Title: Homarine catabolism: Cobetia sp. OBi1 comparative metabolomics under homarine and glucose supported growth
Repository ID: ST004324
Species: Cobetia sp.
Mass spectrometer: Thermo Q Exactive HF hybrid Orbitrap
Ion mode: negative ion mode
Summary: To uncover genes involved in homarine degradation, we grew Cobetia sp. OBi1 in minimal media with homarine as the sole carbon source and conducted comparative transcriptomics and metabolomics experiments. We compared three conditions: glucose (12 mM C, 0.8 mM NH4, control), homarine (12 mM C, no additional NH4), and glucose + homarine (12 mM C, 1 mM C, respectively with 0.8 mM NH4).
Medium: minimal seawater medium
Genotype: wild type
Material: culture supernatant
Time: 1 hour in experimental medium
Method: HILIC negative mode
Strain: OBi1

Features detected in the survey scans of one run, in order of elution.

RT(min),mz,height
11.00,186.078,2.6e5
11.00,162.067,2.0e5
11.01,141.001,2.1e5
11.01,144.056,1.8e5
11.01,353.047,9.4e4
11.03,161.045,3.5e5
11.03,146.072,1.8e5
11.03,225.090,1.1e5
11.03,183.067,1.0e5
11.03,110.043,1.0e5
11.03,196.063,6.9e4
11.03,243.100,6.2e4
11.04,212.018,8.5e4
11.04,156.056,8.1e4
11.04,138.941,5.2e4
11.04,99.044,5.2e4
11.06,157.061,3.4e5
11.06,112.039,7.5e4
11.06,228.932,7.1e4
11.07,231.014,8.7e4
11.09,151.062,6.3e4
11.11,66.009,3.2e5
11.11,67.029,2.2e5
11.11,215.068,1.9e5
11.11,166.062,1.2e5
11.11,193.073,9.8e4
11.11,162.078,9.2e4
11.11,188.058,8.1e4
11.11,160.062,7.8e4
11.11,174.078,6.8e4
11.11,179.057,6.6e4
11.11,138.030,6.4e4
11.11,154.062,6.2e4
11.11,184.020,5.6e4
11.12,136.051,4.1e5
11.12,81.045,3.8e5
11.12,159.067,3.5e5
11.12,122.035,3.2e5
11.12,110.035,2.8e5
11.12,93.008,1.7e5
11.12,146.035,1.3e5
11.12,89.013,1.2e5
11.12,203.094,9.7e4
11.12,200.094,9.1e4
11.12,164.082,8.7e4
11.12,135.031,8.5e4
11.12,227.567,8.4e4
11.12,174.067,8.2e4
11.12,299.067,7.3e4
11.14,114.004,1.8e5
11.14,480.962,9.6e4
11.14,402.984,8.7e4
11.14,283.630,5.9e4
11.15,122.967,1.1e5
11.15,137.024,8.6e4
11.15,172.007,6.0e4
11.15,337.908,5.6e4
11.18,298.914,5.8e4
11.20,69.008,1.3e5
11.20,108.039,1.0e5
11.20,140.046,8.4e4
11.20,208.025,7.7e4
11.20,113.023,6.5e4
11.20,276.932,6.0e4
11.20,182.017,5.3e4
11.21,152.035,8.3e4
11.21,239.141,6.4e4
11.21,82.960,5.9e4
11.23,200.058,6.6e4
11.23,174.078,6.3e4
11.23,100.003,5.7e4
11.23,227.202,5.3e4
11.24,181.014,4.5e5
11.26,166.957,5.7e4
11.28,141.001,1.9e5
11.28,96.969,6.7e4
11.28,110.024,5.2e4
11.29,104.034,1.5e5
11.29,94.992,8.9e4
11.29,391.909,7.9e4
11.31,211.281,8.2e4
11.31,71.013,6.6e4
11.32,208.020,7.5e4
11.32,220.976,7.4e4
11.34,150.030,8.8e4
11.34,158.047,7.6e4
11.36,200.997,6.4e4
11.37,128.035,4.0e5
11.37,273.993,6.1e4
11.39,102.055,4.2e5
11.39,214.082,3.4e5
11.39,168.027,2.7e5
11.39,397.989,1.1e5
11.39,320.012,1.1e5
11.40,269.013,6.3e4
11.40,363.976,5.2e4
11.42,139.051,7.3e4
11.42,191.094,6.3e4
11.42,61.017,6.2e4
11.44,242.997,2.5e5
11.44,162.067,2.1e5
11.44,161.083,1.3e5
11.44,164.046,8.4e4
11.44,120.019,7.3e4
11.44,243.100,6.3e4
11.45,158.016,5.6e4
11.47,299.067,6.0e4
11.48,227.568,8.5e4
11.50,131.036,3.1e5
11.50,141.001,1.7e5
11.50,110.024,6.9e4
11.51,118.040,3.2e5
11.51,227.002,1.0e5
11.51,136.936,8.8e4
11.53,82.960,7.2e4
11.53,100.003,5.9e4
11.54,93.017,6.8e4
11.54,228.916,6.6e4
11.56,312.900,9.5e4
11.56,354.867,5.5e4
11.61,343.996,3.8e5
11.61,341.110,3.5e5
11.61,61.027,7.3e4
11.61,123.497,6.2e4
11.61,123.019,5.7e4
11.62,134.972,7.2e4
11.62,239.140,6.1e4
11.62,396.866,5.2e4
11.64,76.003,1.0e5
11.64,129.055,9.1e4
11.64,248.080,8.9e4
11.64,490.036,8.1e4
11.64,139.051,6.0e4
11.65,122.035,2.7e5
11.65,69.008,9.2e4
11.65,228.982,8.9e4
11.65,116.959,5.8e4
11.67,131.036,3.2e5
11.67,149.046,2.0e5
11.67,209.013,1.1e5
11.67,164.046,8.7e4
11.67,183.067,8.4e4
11.67,216.922,7.5e4
11.67,88.039,5.8e4
11.67,177.041,5.4e4
11.68,132.029,3.9e5
11.68,203.094,6.7e4
11.68,150.030,6.5e4
11.70,122.024,3.2e5
11.70,61.001,2.8e5
11.72,210.932,6.4e4
11.73,147.029,3.4e5
11.73,336.899,1.7e5
11.75,214.081,3.6e5
11.75,200.986,2.9e5
11.75,74.993,1.4e5
11.75,276.932,6.6e4
11.75,193.014,5.2e4
11.75,71.013,5.2e4
11.78,299.067,7.3e4
11.79,227.565,8.5e4
11.81,188.939,1.1e5
11.83,119.061,9.5e4
11.83,158.047,9.4e4
11.83,123.019,8.0e4
11.84,199.018,1.4e5
11.84,61.017,6.3e4
11.86,181.014,1.8e5
11.86,172.007,5.5e4
11.88,171.067,4.6e5
11.88,122.035,4.1e5
11.88,133.051,3.5e5
11.88,147.067,3.3e5
11.88,66.009,3.3e5
11.88,175.062,3.2e5
11.88,138.067,3.2e5
11.88,90.009,2.9e5
11.88,162.067,2.8e5
11.88,93.008,2.5e5
11.88,189.078,2.5e5
11.88,198.079,2.2e5
11.88,121.040,2.2e5
11.88,141.001,2.2e5
11.88,202.074,1.9e5
11.88,125.035,1.7e5
11.88,160.051,1.7e5
11.88,116.025,1.6e5
11.88,119.024,1.6e5
11.88,165.078,1.6e5
11.88,108.056,1.5e5
11.88,225.089,1.4e5
11.88,135.055,1.4e5
11.88,164.046,1.3e5
11.88,161.083,1.3e5
11.88,72.008,1.1e5
11.88,183.067,1.0e5
11.88,228.089,1.0e5
11.88,185.083,1.0e5
11.88,127.051,1.0e5
11.88,205.072,1.0e5
